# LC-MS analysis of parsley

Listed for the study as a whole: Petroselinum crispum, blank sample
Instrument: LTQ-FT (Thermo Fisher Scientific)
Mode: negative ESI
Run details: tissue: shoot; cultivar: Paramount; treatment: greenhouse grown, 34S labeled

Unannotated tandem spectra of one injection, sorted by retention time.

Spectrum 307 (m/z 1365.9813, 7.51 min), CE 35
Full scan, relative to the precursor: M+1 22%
|Product m/z|Abund %|
|:-:|:-:|
|1005.4510|22|
|1105.7247|31|
|1205.6593|100|
|1206.3472|11|
|1231.1768|19|

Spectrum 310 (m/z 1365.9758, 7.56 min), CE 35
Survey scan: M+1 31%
|Product m/z|Abund %|
|:-:|:-:|
|1105.9644|5|
|1205.8455|100|
|1319.3274|9|

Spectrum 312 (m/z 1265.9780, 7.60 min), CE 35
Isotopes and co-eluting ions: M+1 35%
|Product m/z|Abund %|
|:-:|:-:|
|1006.1964|8|
|1105.7363|100|
|1106.3458|5|
|1245.6688|9|

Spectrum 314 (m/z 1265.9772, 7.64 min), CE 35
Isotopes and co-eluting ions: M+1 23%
|Product m/z|Abund %|
|:-:|:-:|
|906.0559|20|
|1005.9253|17|
|1105.8605|100|
|1223.5876|6|

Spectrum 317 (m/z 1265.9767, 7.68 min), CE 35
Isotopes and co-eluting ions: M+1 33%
|Product m/z|Abund %|
|:-:|:-:|
|1105.8972|100|

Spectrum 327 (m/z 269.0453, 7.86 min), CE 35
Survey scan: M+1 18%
|Product m/z|Abund %|
|:-:|:-:|
|148.9890|22|
|150.8693|28|
|181.1697|8|
|183.0705|9|
|201.1452|22|
|223.0702|100|
|225.0830|100|
|226.1461|14|
|227.0725|13|
|251.0750|16|

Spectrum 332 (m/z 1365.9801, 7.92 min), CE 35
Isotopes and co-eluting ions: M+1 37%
|Product m/z|Abund %|
|:-:|:-:|
|1206.1807|100|

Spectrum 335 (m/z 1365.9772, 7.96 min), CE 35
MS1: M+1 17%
|Product m/z|Abund %|
|:-:|:-:|
|1105.8766|11|
|1205.8684|100|

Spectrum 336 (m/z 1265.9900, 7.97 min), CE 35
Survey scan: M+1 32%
|Product m/z|Abund %|
|:-:|:-:|
|1105.9100|100|
|1106.5955|14|
|1219.3923|11|
|1243.8992|14|

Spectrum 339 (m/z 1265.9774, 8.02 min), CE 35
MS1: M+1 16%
|Product m/z|Abund %|
|:-:|:-:|
|1006.2648|5|
|1106.0256|100|
|1250.2261|17|

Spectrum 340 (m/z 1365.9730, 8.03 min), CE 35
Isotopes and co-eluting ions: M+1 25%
|Product m/z|Abund %|
|:-:|:-:|
|1005.9615|7|
|1105.9934|11|
|1205.8365|100|
|1319.2124|6|

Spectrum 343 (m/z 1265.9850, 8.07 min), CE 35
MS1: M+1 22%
|Product m/z|Abund %|
|:-:|:-:|
|1105.9036|100|

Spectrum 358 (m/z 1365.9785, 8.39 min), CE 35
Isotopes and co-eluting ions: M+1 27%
|Product m/z|Abund %|
|:-:|:-:|
|1006.0791|31|
|1105.9912|9|
|1205.9253|100|

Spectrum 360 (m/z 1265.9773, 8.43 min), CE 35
|Product m/z|Abund %|
|:-:|:-:|
|1006.0431|4|
|1105.9263|100|
|1239.0010|8|

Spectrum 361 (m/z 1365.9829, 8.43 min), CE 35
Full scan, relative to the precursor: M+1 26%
|Product m/z|Abund %|
|:-:|:-:|
|1105.8445|24|
|1205.9485|100|
|1331.4761|33|

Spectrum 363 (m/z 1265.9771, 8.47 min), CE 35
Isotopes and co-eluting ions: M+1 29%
|Product m/z|Abund %|
|:-:|:-:|
|1006.2795|9|
|1105.9607|100|

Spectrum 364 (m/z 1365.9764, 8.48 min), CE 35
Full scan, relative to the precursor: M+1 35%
|Product m/z|Abund %|
|:-:|:-:|
|1105.8346|85|
|1205.9479|92|
|1299.7545|100|

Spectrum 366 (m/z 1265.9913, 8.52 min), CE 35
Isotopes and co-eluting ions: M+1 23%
|Product m/z|Abund %|
|:-:|:-:|
|1005.7363|55|
|1006.3730|7|
|1106.0504|100|

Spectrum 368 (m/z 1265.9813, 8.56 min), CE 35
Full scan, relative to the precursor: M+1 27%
|Product m/z|Abund %|
|:-:|:-:|
|1006.0366|21|
|1105.8024|100|

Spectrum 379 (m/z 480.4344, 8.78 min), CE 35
|Product m/z|Abund %|
|:-:|:-:|
|224.8925|6|
|301.0299|10|
|392.7038|29|
|433.9705|27|
|435.4272|34|
|437.1089|39|
|459.0567|20|
|461.8301|100|
|471.1893|55|

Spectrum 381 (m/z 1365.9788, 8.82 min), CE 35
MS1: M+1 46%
|Product m/z|Abund %|
|:-:|:-:|
|1206.1199|100|

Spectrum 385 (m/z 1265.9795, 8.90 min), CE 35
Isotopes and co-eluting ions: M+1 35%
|Product m/z|Abund %|
|:-:|:-:|
|1006.1569|15|
|1105.8921|100|

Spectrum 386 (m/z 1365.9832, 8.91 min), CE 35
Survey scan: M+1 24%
|Product m/z|Abund %|
|:-:|:-:|
|1105.9053|79|
|1206.2043|100|
|1319.5090|13|

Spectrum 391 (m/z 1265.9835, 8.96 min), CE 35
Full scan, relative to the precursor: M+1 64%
|Product m/z|Abund %|
|:-:|:-:|
|1105.9451|100|

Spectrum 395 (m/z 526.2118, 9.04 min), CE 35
|Product m/z|Abund %|
|:-:|:-:|
|376.0715|21|
|480.1246|17|
|481.6996|18|
|482.9105|17|
|502.6987|100|
|507.3303|18|
|507.9423|13|

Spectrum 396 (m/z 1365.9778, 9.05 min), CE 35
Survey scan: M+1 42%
|Product m/z|Abund %|
|:-:|:-:|
|1006.0154|14|
|1205.9316|100|
|1329.4581|40|

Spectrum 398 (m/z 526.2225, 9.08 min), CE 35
|Product m/z|Abund %|
|:-:|:-:|
|296.1862|24|
|392.8407|62|
|433.1831|26|
|439.2546|13|
|454.1567|17|
|463.7615|25|
|480.1140|100|
|480.7170|17|
|482.0500|17|
|489.2569|14|

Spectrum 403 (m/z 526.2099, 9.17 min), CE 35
|Product m/z|Abund %|
|:-:|:-:|
|249.0945|16|
|381.3894|22|
|442.8640|38|
|480.0157|83|
|482.9189|100|
|489.7081|45|
|498.9919|32|
|509.4769|34|

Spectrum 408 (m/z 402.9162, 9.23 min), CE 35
|Product m/z|Abund %|
|:-:|:-:|
|273.0656|4|
|288.9272|100|

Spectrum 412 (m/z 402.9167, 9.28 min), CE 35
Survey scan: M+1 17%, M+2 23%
|Product m/z|Abund %|
|:-:|:-:|
|272.9919|4|
|288.9418|100|

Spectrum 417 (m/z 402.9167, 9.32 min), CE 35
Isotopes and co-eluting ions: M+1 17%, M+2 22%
|Product m/z|Abund %|
|:-:|:-:|
|273.0741|5|
|288.9222|100|

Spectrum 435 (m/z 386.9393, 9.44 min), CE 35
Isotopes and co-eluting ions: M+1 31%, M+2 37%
|Product m/z|Abund %|
|:-:|:-:|
|272.9515|100|

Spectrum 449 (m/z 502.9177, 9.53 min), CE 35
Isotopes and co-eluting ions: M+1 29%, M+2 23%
|Product m/z|Abund %|
|:-:|:-:|
|272.9817|36|
|274.0810|13|
|274.9720|35|
|386.9450|39|
|388.1161|33|
|389.0094|100|

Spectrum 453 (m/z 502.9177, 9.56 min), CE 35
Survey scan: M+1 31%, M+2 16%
|Product m/z|Abund %|
|:-:|:-:|
|159.0169|4|
|272.9085|39|
|274.0059|18|
|275.0391|36|
|386.9392|43|
|388.1637|59|
|388.8980|100|

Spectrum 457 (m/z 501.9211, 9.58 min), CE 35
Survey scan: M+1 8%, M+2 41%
|Product m/z|Abund %|
|:-:|:-:|
|273.0175|42|
|273.9991|36|
|387.0921|61|
|387.8913|100|

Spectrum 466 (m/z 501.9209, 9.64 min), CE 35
|Product m/z|Abund %|
|:-:|:-:|
|273.0850|52|
|274.0863|30|
|386.9279|72|
|387.8803|100|

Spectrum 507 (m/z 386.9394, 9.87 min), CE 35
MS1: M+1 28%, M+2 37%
|Product m/z|Abund %|
|:-:|:-:|
|272.9594|100|

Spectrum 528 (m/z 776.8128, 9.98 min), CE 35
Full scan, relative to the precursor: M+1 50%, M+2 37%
|Product m/z|Abund %|
|:-:|:-:|
|418.9692|5|
|532.8121|15|
|548.7542|11|
|662.7385|100|

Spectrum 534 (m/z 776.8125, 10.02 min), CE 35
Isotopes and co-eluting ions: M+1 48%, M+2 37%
|Product m/z|Abund %|
|:-:|:-:|
|418.9671|4|
|532.7993|14|
|548.8268|11|
|662.7383|100|

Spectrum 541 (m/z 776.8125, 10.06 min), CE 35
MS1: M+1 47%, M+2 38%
|Product m/z|Abund %|
|:-:|:-:|
|418.9120|5|
|532.7903|16|
|548.8362|11|
|646.8483|4|
|662.7615|100|

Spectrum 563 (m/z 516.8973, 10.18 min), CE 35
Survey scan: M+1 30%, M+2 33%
|Product m/z|Abund %|
|:-:|:-:|
|273.0431|6|
|289.0531|9|
|402.8551|100|

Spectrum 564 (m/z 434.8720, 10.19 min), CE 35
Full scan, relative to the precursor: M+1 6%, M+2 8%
|Product m/z|Abund %|
|:-:|:-:|
|289.0396|7|
|304.8939|100|

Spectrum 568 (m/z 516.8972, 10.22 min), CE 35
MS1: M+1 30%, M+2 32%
|Product m/z|Abund %|
|:-:|:-:|
|273.0823|6|
|289.0169|10|
|402.8882|100|

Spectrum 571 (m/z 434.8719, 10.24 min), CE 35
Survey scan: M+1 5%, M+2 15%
|Product m/z|Abund %|
|:-:|:-:|
|289.0112|20|
|304.9697|100|

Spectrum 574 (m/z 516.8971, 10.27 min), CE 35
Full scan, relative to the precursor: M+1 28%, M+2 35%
|Product m/z|Abund %|
|:-:|:-:|
|273.0521|6|
|288.9595|10|
|402.9056|100|

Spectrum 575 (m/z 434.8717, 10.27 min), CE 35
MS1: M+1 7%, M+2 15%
|Product m/z|Abund %|
|:-:|:-:|
|288.9811|44|
|304.9993|100|

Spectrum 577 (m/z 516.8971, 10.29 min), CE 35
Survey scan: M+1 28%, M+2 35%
|Product m/z|Abund %|
|:-:|:-:|
|273.0537|5|
|274.0554|4|
|289.0941|5|
|290.0501|6|
|402.8704|44|
|403.9529|100|

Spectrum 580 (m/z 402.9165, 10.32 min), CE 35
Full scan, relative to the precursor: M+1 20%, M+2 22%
|Product m/z|Abund %|
|:-:|:-:|
|273.2330|5|
|274.0567|7|
|288.9390|100|
|290.0265|79|

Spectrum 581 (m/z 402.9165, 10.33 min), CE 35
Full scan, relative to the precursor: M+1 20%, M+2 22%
|Product m/z|Abund %|
|:-:|:-:|
|158.9536|4|
|174.9809|9|
|275.0262|22|
|288.9169|100|
|289.9531|23|
|291.0303|74|
|358.9218|8|

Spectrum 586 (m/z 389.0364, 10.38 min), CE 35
|Product m/z|Abund %|
|:-:|:-:|
|159.0160|7|
|174.9198|100|
|259.1489|16|
|273.1296|27|
|274.0813|7|
|275.0507|96|
|343.0008|23|
|345.2887|5|

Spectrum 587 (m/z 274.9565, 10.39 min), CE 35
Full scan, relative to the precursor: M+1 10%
|Product m/z|Abund %|
|:-:|:-:|
|145.0799|21|
|155.9549|24|
|159.0071|64|
|160.9856|58|
|212.0091|10|
|225.1557|13|
|227.0471|22|
|229.0379|100|
|230.8664|56|
|246.9761|29|

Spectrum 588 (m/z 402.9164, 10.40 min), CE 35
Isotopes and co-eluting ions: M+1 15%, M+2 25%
|Product m/z|Abund %|
|:-:|:-:|
|273.8950|7|
|288.9666|77|
|290.0677|100|
|358.0997|5|
|359.9624|11|

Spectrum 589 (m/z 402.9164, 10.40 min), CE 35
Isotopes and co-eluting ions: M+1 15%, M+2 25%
|Product m/z|Abund %|
|:-:|:-:|
|158.9612|5|
|174.9744|46|
|275.0789|100|
|289.0546|68|
|290.0168|22|
|290.9568|76|
|359.2317|12|
|360.7112|8|
|387.1581|4|

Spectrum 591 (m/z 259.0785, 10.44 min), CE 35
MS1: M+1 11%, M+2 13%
|Product m/z|Abund %|
|:-:|:-:|
|195.9740|5|
|213.1625|100|
|231.0697|24|

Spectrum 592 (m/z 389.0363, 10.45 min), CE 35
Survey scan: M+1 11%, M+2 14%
|Product m/z|Abund %|
|:-:|:-:|
|130.9290|16|
|158.8739|11|
|174.8684|100|
|259.1114|18|
|272.8872|8|
|275.1162|75|
|343.1921|26|
|361.1281|5|

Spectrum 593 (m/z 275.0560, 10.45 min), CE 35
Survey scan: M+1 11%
|Product m/z|Abund %|
|:-:|:-:|
|145.1066|23|
|155.8514|22|
|158.9267|21|
|161.0248|31|
|174.0237|9|
|225.0563|14|
|226.9933|17|
|229.0327|100|
|230.9698|28|
|247.0367|31|

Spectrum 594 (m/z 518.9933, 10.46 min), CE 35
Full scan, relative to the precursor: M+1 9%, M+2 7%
|Product m/z|Abund %|
|:-:|:-:|
|175.0912|13|
|273.0647|12|
|289.1415|15|
|305.0023|100|
|321.3272|4|
|389.0164|8|
|402.9724|17|
|405.0977|41|
|434.9492|7|
|472.8243|4|

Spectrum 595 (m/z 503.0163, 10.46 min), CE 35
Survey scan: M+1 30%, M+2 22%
|Product m/z|Abund %|
|:-:|:-:|
|175.0229|8|
|244.9417|10|
|289.0016|100|
|388.9802|8|
|418.9931|14|
|456.9617|8|

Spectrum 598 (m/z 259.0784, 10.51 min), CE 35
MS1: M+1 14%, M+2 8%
|Product m/z|Abund %|
|:-:|:-:|
|174.9985|30|
|196.0199|4|
|213.0637|100|
|231.1328|22|

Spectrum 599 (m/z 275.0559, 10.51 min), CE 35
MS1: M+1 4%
|Product m/z|Abund %|
|:-:|:-:|
|145.1563|19|
|155.9212|20|
|158.9790|18|
|160.9960|25|
|190.9913|8|
|225.0532|10|
|227.0459|16|
|229.0565|100|
|231.0468|18|
|247.0324|28|
